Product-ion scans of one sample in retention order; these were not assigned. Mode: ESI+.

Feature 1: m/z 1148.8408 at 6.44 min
strong (>30%): 758.5667 780.5498
medium (5-30%): 184.0732 759.5725 781.5534 782.5678 1148.8406
weak (<5%): 721.4768

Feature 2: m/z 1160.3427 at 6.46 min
strong (>30%): 758.5671 780.5472 782.5656 804.5496 1160.3356
medium (5-30%): 184.0732 721.4731 759.5720 781.5518
weak (<5%): 745.4764

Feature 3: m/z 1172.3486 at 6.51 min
strong (>30%): 758.5668 780.5515 782.5637 784.5800 804.5515 1172.3362
medium (5-30%): 759.5679 781.5508 805.5602 806.5597

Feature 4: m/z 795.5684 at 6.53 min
strong (>30%): 579.5333 784.5826 795.5733
medium (5-30%): 184.0730 758.5637 778.5621 781.5584 782.5624 783.5735 785.5797

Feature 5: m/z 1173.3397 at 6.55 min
strong (>30%): 758.5659 780.5466 782.5671 784.5817 1173.3423
medium (5-30%): 746.5654 796.5818 804.5498 806.5660 808.5831

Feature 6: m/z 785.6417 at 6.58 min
strong (>30%): 184.0733 185.0760
medium (5-30%): 125.0004 184.9631 783.0699

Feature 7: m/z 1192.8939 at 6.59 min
strong (>30%): 758.5657 784.5845 785.5878
medium (5-30%): 184.0731 759.5717 782.5682 783.5728 808.5856 809.5878

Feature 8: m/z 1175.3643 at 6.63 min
strong (>30%): 758.5656 784.5831 808.5792
medium (5-30%): 184.0731 759.5710 782.5638 785.5860 806.5678 807.5712 1175.3606

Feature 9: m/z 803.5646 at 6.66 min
strong (>30%): 803.5591
medium (5-30%): 184.0733 478.3325 528.3480 782.5713 784.5821
weak (<5%): 675.4305 758.5743 796.5850 797.5861

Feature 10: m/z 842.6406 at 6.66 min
strong (>30%): 784.5844
medium (5-30%): 184.0737 842.6387

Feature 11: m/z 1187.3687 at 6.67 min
strong (>30%): 784.5831 806.5641 808.5828 1187.3540
medium (5-30%): 758.5693 759.5718 766.5735 772.5836 782.5687 785.5883

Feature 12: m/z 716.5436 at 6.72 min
strong (>30%): 184.0734 575.5029

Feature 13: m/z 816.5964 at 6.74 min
strong (>30%): 758.5696 816.5956
medium (5-30%): 184.0734

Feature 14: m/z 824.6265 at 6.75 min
strong (>30%): 766.5745
medium (5-30%): 184.0735

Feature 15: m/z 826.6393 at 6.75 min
strong (>30%): 768.5891
medium (5-30%): 184.0737 826.6424

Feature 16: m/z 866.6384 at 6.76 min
strong (>30%): 808.5854
medium (5-30%): 184.0735 866.6354

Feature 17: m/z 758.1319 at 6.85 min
strong (>30%): 184.0736

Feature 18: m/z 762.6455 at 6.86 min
strong (>30%): 184.0730 185.0761
medium (5-30%): 124.9998 186.0777 760.1423

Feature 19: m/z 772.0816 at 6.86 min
strong (>30%): 184.0727 760.5823 761.5839
medium (5-30%): 185.0754 599.4983 600.5043 723.4940 724.4966 766.5730 772.0726

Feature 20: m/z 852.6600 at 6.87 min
strong (>30%): 794.6034
medium (5-30%): 184.0727 852.6580

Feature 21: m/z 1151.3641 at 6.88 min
strong (>30%): 760.5839 782.5633 1151.3562
medium (5-30%): 184.0738 723.4894 761.5856 783.5611

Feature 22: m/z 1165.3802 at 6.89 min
strong (>30%): 760.5817 810.5963
medium (5-30%): 184.0731 761.5875
weak (<5%): 762.5920 809.5829 811.5884 834.5873

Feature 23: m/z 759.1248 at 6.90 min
strong (>30%): 184.0736
medium (5-30%): 185.0764

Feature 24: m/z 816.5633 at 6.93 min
strong (>30%): 184.0729 757.5135 758.5697
medium (5-30%): 633.5214
weak (<5%): 464.3350

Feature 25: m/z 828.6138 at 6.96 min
strong (>30%): 828.6110
medium (5-30%): 184.0733 770.6014
weak (<5%): 810.6019 811.6022 812.6102

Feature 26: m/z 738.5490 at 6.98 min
strong (>30%): 361.2737 738.5434
medium (5-30%): 378.2764 597.5226
weak (<5%): 203.1775 269.2276 280.2956 484.2824

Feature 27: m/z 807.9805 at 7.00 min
strong (>30%): 184.0737 786.6005 787.6038
medium (5-30%): 788.6083
weak (<5%): 185.0764

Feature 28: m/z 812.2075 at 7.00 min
strong (>30%): 184.0732 185.0764
medium (5-30%): 125.0000 186.0779

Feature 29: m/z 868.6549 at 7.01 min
strong (>30%): 810.5994
medium (5-30%): 184.0732 868.6531

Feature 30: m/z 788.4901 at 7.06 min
strong (>30%): 184.0734 185.0766
medium (5-30%): 125.0001 186.0782 786.0717

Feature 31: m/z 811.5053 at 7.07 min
strong (>30%): 184.0733 185.0763
medium (5-30%): 125.0001 809.0009

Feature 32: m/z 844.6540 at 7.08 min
strong (>30%): 786.5983
medium (5-30%): 184.0733 844.6505

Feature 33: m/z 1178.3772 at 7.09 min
strong (>30%): 760.5858 786.5988 787.6036 810.6012
medium (5-30%): 184.0736 761.5876 782.5685 808.5844 809.5876 1178.3761

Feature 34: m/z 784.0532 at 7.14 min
strong (>30%): 184.0734
medium (5-30%): 185.0760

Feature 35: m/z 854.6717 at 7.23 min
strong (>30%): 796.6213
medium (5-30%): 184.0732 854.6591

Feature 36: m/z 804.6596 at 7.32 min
strong (>30%): 746.6059
medium (5-30%): 184.0733 804.6566

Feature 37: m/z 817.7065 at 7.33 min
strong (>30%): 759.6365
medium (5-30%): 184.0735 758.5180 759.5541
weak (<5%): 465.3477

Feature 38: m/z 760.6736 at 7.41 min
strong (>30%): 184.0732
medium (5-30%): 185.0763 742.6287

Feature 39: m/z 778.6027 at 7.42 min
strong (>30%): 361.2739 387.2896 392.2917 418.3070 637.5542 720.5817
medium (5-30%): 389.3055 510.2988 579.5319 760.5565

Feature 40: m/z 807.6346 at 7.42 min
strong (>30%): 807.6303
medium (5-30%): 184.0730 624.5686 748.5610

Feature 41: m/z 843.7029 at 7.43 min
strong (>30%): 785.6494
medium (5-30%): 184.0733 843.6972

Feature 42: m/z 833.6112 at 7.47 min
strong (>30%): 650.5839 774.5756
medium (5-30%): 775.6118

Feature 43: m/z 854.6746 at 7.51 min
strong (>30%): 796.6183
medium (5-30%): 184.0740 854.6683

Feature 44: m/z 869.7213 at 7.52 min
strong (>30%): 811.6635
medium (5-30%): 184.0741 869.7184

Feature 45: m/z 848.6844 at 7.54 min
strong (>30%): 790.6229
medium (5-30%): 184.0743 789.6189

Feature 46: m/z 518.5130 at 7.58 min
strong (>30%): 151.0956 518.5135
medium (5-30%): 89.0582 333.2959 501.2893

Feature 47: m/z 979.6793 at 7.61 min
strong (>30%): 785.6517
medium (5-30%): 184.0736 979.6719
weak (<5%): 919.6154

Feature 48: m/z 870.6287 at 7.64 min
strong (>30%): 812.6220 870.6393
medium (5-30%): 184.0733 811.5615

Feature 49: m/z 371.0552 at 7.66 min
strong (>30%): 116.9688 195.0353 371.0543
medium (5-30%): 59.0622 268.2601 268.9517 293.0034 310.9920 329.0071 353.0353

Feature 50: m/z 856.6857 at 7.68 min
strong (>30%): 798.6349
medium (5-30%): 184.0734

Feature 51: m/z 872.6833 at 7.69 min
strong (>30%): 814.6318
medium (5-30%): 184.0736

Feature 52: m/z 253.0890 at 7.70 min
strong (>30%): 59.0627 116.9685 195.0365
medium (5-30%): 134.9779 253.0892

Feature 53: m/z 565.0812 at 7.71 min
strong (>30%): 371.0537
medium (5-30%): 195.0350 310.9954 329.0072

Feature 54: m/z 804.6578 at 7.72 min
strong (>30%): 746.6033 804.6462
medium (5-30%): 184.0733 621.4841 642.6320 745.4800
weak (<5%): 185.0771 387.2902 795.6347 796.6393

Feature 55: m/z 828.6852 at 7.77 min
strong (>30%): 666.6404 828.6790
medium (5-30%): 184.0738 648.6275 770.6029 810.6754
weak (<5%): 630.6114 645.4857 769.4750 821.6371

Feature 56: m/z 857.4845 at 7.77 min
strong (>30%): 799.6654
medium (5-30%): 184.0734 195.0365 857.4816

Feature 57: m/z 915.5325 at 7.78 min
strong (>30%): 253.0902 721.5060
medium (5-30%): 59.0632 195.0371
weak (<5%): 857.4877

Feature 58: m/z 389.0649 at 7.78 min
strong (>30%): 195.0368
medium (5-30%): 116.9682 371.0564 389.0663

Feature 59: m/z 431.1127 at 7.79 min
strong (>30%): 195.0356 237.0832
medium (5-30%): 116.9691 431.1159

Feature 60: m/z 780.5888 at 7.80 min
strong (>30%): 780.5834
medium (5-30%): 389.3059 392.2927 639.5746 721.4716
weak (<5%): 184.0708 512.3173 597.4877

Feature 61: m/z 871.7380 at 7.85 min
strong (>30%): 813.6815
medium (5-30%): 184.0735 871.7359

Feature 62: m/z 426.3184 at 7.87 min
strong (>30%): 426.3216
medium (5-30%): 162.9478 222.0208 264.2686 417.3174
weak (<5%): 86.0959 180.9580 240.0326 396.7895 404.3184

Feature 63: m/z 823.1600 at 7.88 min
strong (>30%): 184.0739 809.6483 810.6555 823.1606
medium (5-30%): 626.5888 652.6136 750.5767 776.5841 776.6089 777.5997

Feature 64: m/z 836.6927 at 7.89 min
strong (>30%): 653.6043 777.5975
medium (5-30%): 184.0742 652.5997 776.5933

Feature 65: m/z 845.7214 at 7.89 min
strong (>30%): 787.6681
medium (5-30%): 184.0743 845.7202

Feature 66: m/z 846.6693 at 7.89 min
strong (>30%): 788.6689
medium (5-30%): 184.0743 787.6675

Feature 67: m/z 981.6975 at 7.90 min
strong (>30%): 787.6685
medium (5-30%): 184.0738 981.6959

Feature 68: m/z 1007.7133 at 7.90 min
strong (>30%): 813.6834
medium (5-30%): 184.0740 1007.7128

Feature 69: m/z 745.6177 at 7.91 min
strong (>30%): 604.6017 745.6119
medium (5-30%): 184.0729 586.5919 727.6042
weak (<5%): 264.2797 604.5372

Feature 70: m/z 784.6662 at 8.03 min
strong (>30%): 184.0728 604.5985 766.6536 784.6620
medium (5-30%): 264.2683 586.5906 622.6110

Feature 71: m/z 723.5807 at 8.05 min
strong (>30%): 723.5812
medium (5-30%): 426.3181
weak (<5%): 59.0618 313.2786 339.2874 417.3174 426.8321 554.3243 617.5060 663.4517

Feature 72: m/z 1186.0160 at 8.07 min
strong (>30%): 591.4960 617.5115 1186.0165

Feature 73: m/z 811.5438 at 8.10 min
strong (>30%): 184.0732 217.0179 617.5089 752.5867 793.6721 811.5330
medium (5-30%): 628.5950 631.6163 787.6651 809.6481

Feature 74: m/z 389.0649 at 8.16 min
strong (>30%): 195.0369
medium (5-30%): 116.9683 371.0569 389.0659
weak (<5%): 134.9784

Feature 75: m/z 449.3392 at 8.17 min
strong (>30%): 59.0627 420.3195 449.3417
medium (5-30%): 162.9482 196.0437 272.9764 319.1958 411.3126 419.3150 428.8133

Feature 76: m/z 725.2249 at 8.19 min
strong (>30%): 725.2263
medium (5-30%): 59.0627 195.0354 427.0144 542.4958 603.0294 621.0400 643.5286 666.4813
weak (<5%): 665.0176

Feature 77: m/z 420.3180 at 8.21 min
strong (>30%): 411.3134 420.3208
medium (5-30%): 162.9452 264.2672 313.0041 325.0405
weak (<5%): 81.0695 107.0454 136.9294 288.1938

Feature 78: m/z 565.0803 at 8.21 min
strong (>30%): 371.0551
medium (5-30%): 195.0360 329.0088 565.0844

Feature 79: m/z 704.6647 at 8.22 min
strong (>30%): 704.6665
medium (5-30%): 59.0625 184.0734
weak (<5%): 185.0767 262.2421 626.9854 628.6170 646.6110 686.5705 702.4345

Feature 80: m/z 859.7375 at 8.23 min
strong (>30%): 801.6835
medium (5-30%): 184.0731 859.7343

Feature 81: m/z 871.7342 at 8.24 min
strong (>30%): 813.6840
medium (5-30%): 184.0731 871.7301

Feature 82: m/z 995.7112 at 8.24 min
strong (>30%): 801.6808
medium (5-30%): 184.0734 995.7040

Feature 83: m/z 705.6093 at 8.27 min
strong (>30%): 59.0620 184.0718
medium (5-30%): 371.3549 629.5844 629.6104 703.3754
weak (<5%): 185.0906 429.3781

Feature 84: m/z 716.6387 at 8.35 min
strong (>30%): 681.5996
medium (5-30%): 341.3049 415.3432 607.5623 699.6094 716.6373

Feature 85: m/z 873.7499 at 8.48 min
strong (>30%): 815.6975
medium (5-30%): 184.0729 873.7499

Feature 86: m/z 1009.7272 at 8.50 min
strong (>30%): 815.6978
medium (5-30%): 184.0730 1009.7259

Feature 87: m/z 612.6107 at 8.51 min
strong (>30%): 264.2695 313.2755 339.2886 577.5189 612.6052
medium (5-30%): 487.0560 580.5472 595.5166

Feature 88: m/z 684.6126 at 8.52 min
strong (>30%): 684.6216
medium (5-30%): 88.0773 619.5350 666.6422
weak (<5%): 281.2497 282.2695 429.0851 648.6064 648.6298 666.6163

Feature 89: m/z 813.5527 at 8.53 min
strong (>30%): 184.0739 217.0186 619.5266
medium (5-30%): 633.6347 795.6852
weak (<5%): 264.2692

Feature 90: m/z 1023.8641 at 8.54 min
strong (>30%): 725.5938 829.6984 1023.8634
medium (5-30%): 726.0931
weak (<5%): 828.6893

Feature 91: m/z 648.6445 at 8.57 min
strong (>30%): 264.2690 630.6186
medium (5-30%): 282.2801 612.6044

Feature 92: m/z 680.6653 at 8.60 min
strong (>30%): 680.6631
medium (5-30%): 59.0631 495.2648 551.3279 607.3923 663.4520
weak (<5%): 383.3172 407.3174 575.5004 604.5984

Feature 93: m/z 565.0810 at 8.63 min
strong (>30%): 371.0557
medium (5-30%): 195.0361 329.0092 565.0862
weak (<5%): 311.0010

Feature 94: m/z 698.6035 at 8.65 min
strong (>30%): 369.3517 698.6036
medium (5-30%): 295.2249 605.5527 663.5652
weak (<5%): 680.6570

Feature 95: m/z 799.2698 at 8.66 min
strong (>30%): 217.0181 411.0470 605.0767
medium (5-30%): 59.0627 184.0741
weak (<5%): 587.0684

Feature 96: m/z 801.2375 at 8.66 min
strong (>30%): 184.0729 801.2446
medium (5-30%): 59.0629 783.6760

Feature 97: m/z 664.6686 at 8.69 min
strong (>30%): 664.6717
medium (5-30%): 59.0627 646.6411 647.5480
weak (<5%): 278.2824 279.2869 552.3307 606.6259 629.5316 646.6046

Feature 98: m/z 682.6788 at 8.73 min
strong (>30%): 682.6821
medium (5-30%): 59.0623 619.6193 637.6320 665.4571
weak (<5%): 60.0671 265.2749 609.4019 624.6257 647.5712

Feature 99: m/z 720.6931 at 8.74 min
strong (>30%): 720.6943
medium (5-30%): 59.0623 184.0732 579.5312
weak (<5%): 369.3570 635.5594 644.6305 703.5797 718.2991 718.3951

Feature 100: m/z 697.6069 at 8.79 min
strong (>30%): 369.3521 370.3559 697.6060
medium (5-30%): 59.0624 582.5472 680.5638
weak (<5%): 293.2091 294.2256 311.2187 312.2267

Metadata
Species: Homo sapiens
Material: fasted plasma
Clinical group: bipolar disorder (type I)
Method: positive mode QTOF
Data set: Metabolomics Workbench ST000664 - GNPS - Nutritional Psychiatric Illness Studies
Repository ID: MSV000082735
